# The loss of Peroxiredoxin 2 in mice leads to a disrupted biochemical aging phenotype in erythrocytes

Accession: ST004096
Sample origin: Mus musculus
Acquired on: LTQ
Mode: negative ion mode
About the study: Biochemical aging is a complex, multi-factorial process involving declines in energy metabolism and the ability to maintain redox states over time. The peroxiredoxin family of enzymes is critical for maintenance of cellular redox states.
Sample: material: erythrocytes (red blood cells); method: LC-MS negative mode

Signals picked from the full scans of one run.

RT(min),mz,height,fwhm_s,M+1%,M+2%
5.20,336.6,4.0e3,2,-,-
5.20,635.5,3.7e3,5,-,-
5.20,458.2,3.4e3,4,-,-
5.20,552.5,2.7e3,6,-,-
5.20,636.3,2.5e3,2,-,-
5.20,698.4,2.3e3,2,-,-
5.20,580.3,2.2e3,4,-,-
5.21,223.3,8.3e3,2,-,-
5.21,387.3,8.3e3,2,-,-
5.21,245.1,7.9e3,2,-,-
5.21,247.2,5.5e3,3,-,-
5.21,465.4,4.2e3,4,-,-
5.21,410.3,4.0e3,2,-,-
5.21,447.2,3.6e3,4,-,-
5.21,437.3,3.1e3,6,-,-
5.21,468.3,2.9e3,3,-,-
5.21,543.4,2.5e3,4,-,-
5.21,849.5,2.5e3,2,-,-
5.22,427.2,8.3e3,5,-,-
5.22,448.6,5.4e3,2,-,-
5.22,558.4,4.5e3,4,-,-
5.22,202.3,4.4e3,8,-,-
5.22,476.3,4.3e3,2,-,-
5.22,154.2,3.6e3,12,-,-
5.22,442.3,3.2e3,1,-,-
5.22,623.4,3.0e3,4,-,-
5.22,489.5,2.5e3,4,-,-
5.22,555.7,2.5e3,10,-,-
5.22,434.8,2.4e3,3,-,-
5.22,701.1,2.4e3,4,-,-
5.22,873.4,9.9e3,3,-,-
5.22,902.0,4.7e3,1,-,-
5.22,637.7,3.5e3,2,-,-
5.22,665.6,2.7e3,2,-,-
5.22,809.7,2.6e3,3,-,-
5.22,614.1,2.3e3,3,-,-
5.22,699.9,1.8e3,6,-,-
5.23,828.1,1.2e4,3,-,-
5.23,235.2,1.1e4,3,-,-
5.23,384.4,7.0e3,3,-,-
